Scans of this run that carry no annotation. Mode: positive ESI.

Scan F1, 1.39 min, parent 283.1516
mz 75.8982 intensity 3.5;
mz 89.0597 intensity 6.0;
mz 105.1135 intensity 4.5;
mz 112.9949 intensity 4.0;
mz 133.0862 intensity 4.3;
mz 151.9508 intensity 3.9;
mz 164.9206 intensity 10.8;
mz 164.9300 intensity 7.6;
mz 201.8482 intensity 3.8;
mz 259.2288 intensity 4.1;
mz 266.1385 intensity 4.9;
mz 273.2613 intensity 4.0;
mz 283.1513 intensity 100.0

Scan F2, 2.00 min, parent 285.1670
mz 51.0754 intensity 3.9;
mz 91.9815 intensity 4.9;
mz 102.9023 intensity 4.0;
mz 115.8538 intensity 4.5;
mz 116.0706 intensity 8.8;
mz 128.9322 intensity 6.4;
mz 141.8602 intensity 4.7;
mz 164.9202 intensity 7.0;
mz 180.0535 intensity 5.2;
mz 200.9159 intensity 4.7;
mz 248.3094 intensity 5.5;
mz 256.2293 intensity 5.1;
mz 260.7112 intensity 5.1;
mz 267.0869 intensity 4.7;
mz 267.1564 intensity 7.4;
mz 267.1700 intensity 10.0;
mz 285.1674 intensity 100.0

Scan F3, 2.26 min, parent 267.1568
mz 57.0603 intensity 1.6;
mz 64.0750 intensity 1.8;
mz 94.9200 intensity 1.7;
mz 99.0441 intensity 2.4;
mz 123.0805 intensity 2.4;
mz 170.0811 intensity 2.7;
mz 175.1118 intensity 2.6;
mz 249.1117 intensity 2.6;
mz 250.1074 intensity 2.8;
mz 251.1269 intensity 4.3;
mz 267.1566 intensity 100.0

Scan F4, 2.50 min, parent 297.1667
mz 50.9910 intensity 3.3;
mz 70.0654 intensity 5.6;
mz 83.0855 intensity 3.5;
mz 85.0649 intensity 6.5;
mz 91.8890 intensity 3.7;
mz 95.0490 intensity 6.0;
mz 95.0855 intensity 3.8;
mz 97.0648 intensity 3.6;
mz 101.0596 intensity 4.0;
mz 107.0856 intensity 4.9;
mz 111.0803 intensity 4.3;
mz 125.0597 intensity 6.3;
mz 131.0493 intensity 4.0;
mz 147.1165 intensity 3.4;
mz 154.0999 intensity 3.7;
mz 166.0601 intensity 4.0;
mz 175.0753 intensity 4.5;
mz 192.2357 intensity 3.4;
mz 195.1021 intensity 3.7;
mz 223.0938 intensity 4.7;
mz 235.0965 intensity 4.1;
mz 238.1097 intensity 3.7;
mz 248.2168 intensity 3.9;
mz 254.7376 intensity 3.6;
mz 280.1533 intensity 4.2;
mz 297.1667 intensity 100.0

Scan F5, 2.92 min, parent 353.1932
mz 53.0368 intensity 1.5;
mz 59.0496 intensity 2.7;
mz 71.0495 intensity 3.5;
mz 89.0596 intensity 3.8;
mz 91.8871 intensity 3.8;
mz 91.8896 intensity 5.0;
mz 95.0855 intensity 3.1;
mz 100.8600 intensity 2.0;
mz 101.0596 intensity 2.4;
mz 113.0960 intensity 3.3;
mz 126.0912 intensity 2.2;
mz 131.1385 intensity 2.0;
mz 133.1017 intensity 2.8;
mz 139.1121 intensity 4.4;
mz 145.1220 intensity 2.0;
mz 153.0914 intensity 2.8;
mz 156.8878 intensity 2.3;
mz 157.1220 intensity 2.9;
mz 196.0970 intensity 3.9;
mz 308.8997 intensity 4.2;
mz 353.1932 intensity 100.0

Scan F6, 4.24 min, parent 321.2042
mz 57.0597 intensity 4.6;
mz 59.0226 intensity 4.3;
mz 84.1009 intensity 6.7;
mz 93.0699 intensity 6.0;
mz 95.0855 intensity 5.2;
mz 128.9536 intensity 7.9;
mz 129.9832 intensity 5.2;
mz 143.8357 intensity 5.5;
mz 186.9122 intensity 8.3;
mz 199.1694 intensity 8.2;
mz 239.0139 intensity 5.6;
mz 254.8996 intensity 7.1;
mz 268.2479 intensity 5.4;
mz 270.0631 intensity 5.1;
mz 281.1729 intensity 9.9;
mz 291.9702 intensity 5.8;
mz 310.3452 intensity 5.9;
mz 321.2035 intensity 100.0

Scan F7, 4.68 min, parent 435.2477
mz 57.0703 intensity 13.4;
mz 71.0858 intensity 6.1;
mz 85.1013 intensity 8.5;
mz 89.0597 intensity 19.1;
mz 90.9766 intensity 7.8;
mz 91.8881 intensity 11.3;
mz 99.0442 intensity 7.1;
mz 126.0550 intensity 5.3;
mz 133.1119 intensity 5.2;
mz 135.1165 intensity 6.4;
mz 168.8837 intensity 5.7;
mz 219.8575 intensity 6.3;
mz 251.1907 intensity 5.4;
mz 260.8162 intensity 6.1;
mz 435.2478 intensity 100.0

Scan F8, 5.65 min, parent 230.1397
mz 71.0495 intensity 4.0;
mz 83.0857 intensity 4.6;
mz 95.0854 intensity 4.2;
mz 97.0650 intensity 3.8;
mz 105.0336 intensity 3.5;
mz 122.8907 intensity 3.4;
mz 148.0869 intensity 11.7;
mz 189.1138 intensity 5.3;
mz 195.1383 intensity 6.2;
mz 212.1650 intensity 4.4;
mz 230.1400 intensity 100.0

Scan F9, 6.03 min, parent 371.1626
mz 90.9766 intensity 100.0;
mz 91.8885 intensity 13.5;
mz 111.0538 intensity 5.9;
mz 158.9640 intensity 13.6;
mz 371.1631 intensity 33.6

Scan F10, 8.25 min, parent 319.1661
mz 90.9766 intensity 2.1;
mz 113.0596 intensity 1.4;
mz 184.8891 intensity 63.1;
mz 184.9797 intensity 2.2;
mz 198.1699 intensity 1.4;
mz 208.9002 intensity 1.7;
mz 238.1085 intensity 1.5;
mz 252.8760 intensity 6.5;
mz 282.6950 intensity 1.7;
mz 319.1663 intensity 100.0

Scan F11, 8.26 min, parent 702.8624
mz 90.9765 intensity 50.6;
mz 91.8868 intensity 1.6;
mz 91.8897 intensity 2.5;
mz 158.9639 intensity 58.1;
mz 226.9512 intensity 100.0;
mz 227.9546 intensity 4.5;
mz 228.9565 intensity 1.1;
mz 294.9384 intensity 4.3;
mz 351.0430 intensity 1.3;
mz 362.9259 intensity 11.1;
mz 394.0301 intensity 1.1;
mz 430.9138 intensity 1.5

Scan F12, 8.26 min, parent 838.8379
mz 59.9175 intensity 1.5;
mz 69.9562 intensity 1.6;
mz 90.9766 intensity 44.5;
mz 138.0675 intensity 1.8;
mz 139.0397 intensity 1.8;
mz 158.9640 intensity 59.5;
mz 176.9533 intensity 1.8;
mz 184.0479 intensity 1.6;
mz 226.9513 intensity 100.0;
mz 227.9546 intensity 3.7;
mz 278.2341 intensity 1.8;
mz 294.9387 intensity 4.8;
mz 304.2297 intensity 1.7;
mz 362.9260 intensity 13.3;
mz 430.9134 intensity 7.4;
mz 449.4450 intensity 1.9;
mz 464.4843 intensity 1.8;
mz 542.9269 intensity 1.9;
mz 554.2222 intensity 1.8;
mz 826.7166 intensity 2.1

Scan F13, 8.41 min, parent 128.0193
mz 56.9652 intensity 2.3;
mz 59.9307 intensity 1.5;
mz 67.9352 intensity 1.3;
mz 68.9824 intensity 2.3;
mz 77.0012 intensity 12.8;
mz 79.0180 intensity 1.6;
mz 82.0138 intensity 2.2;
mz 82.0652 intensity 2.2;
mz 84.0444 intensity 3.9;
mz 84.9597 intensity 4.5;
mz 85.0069 intensity 14.3;
mz 85.9630 intensity 2.3;
mz 86.0064 intensity 100.0;
mz 86.9411 intensity 1.5;
mz 86.9557 intensity 4.8;
mz 86.9639 intensity 3.7;
mz 86.9927 intensity 4.2;
mz 87.0553 intensity 3.7;
mz 88.9525 intensity 9.7;
mz 94.0121 intensity 2.6;
mz 95.0116 intensity 9.2;
mz 95.0309 intensity 2.8;
mz 98.0135 intensity 4.8;
mz 100.0243 intensity 10.8;
mz 101.0250 intensity 1.8;
mz 104.9519 intensity 1.3;
mz 105.0033 intensity 8.5;
mz 106.9631 intensity 1.5;
mz 110.0089 intensity 1.9;
mz 111.9684 intensity 60.5;
mz 112.9668 intensity 15.9;
mz 116.9719 intensity 2.2;
mz 118.0349 intensity 14.4;
mz 118.9675 intensity 1.8;
mz 119.0359 intensity 1.5;
mz 128.0194 intensity 7.6

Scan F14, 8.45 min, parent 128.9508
mz 72.9372 intensity 1.1;
mz 77.0012 intensity 1.4;
mz 77.9988 intensity 15.9;
mz 84.0444 intensity 1.6;
mz 85.0068 intensity 1.0;
mz 86.0064 intensity 7.4;
mz 87.0040 intensity 100.0;
mz 88.9525 intensity 5.3;
mz 96.0092 intensity 7.5;
mz 111.9683 intensity 4.6;
mz 112.9667 intensity 2.9;
mz 113.9637 intensity 62.4

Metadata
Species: Homo sapiens
Mass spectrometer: Q Exactive
Method: positive mode, Q Exactive
Material: stool
Clinical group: schizophrenia
Data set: Schizophrenia and aging study
Repository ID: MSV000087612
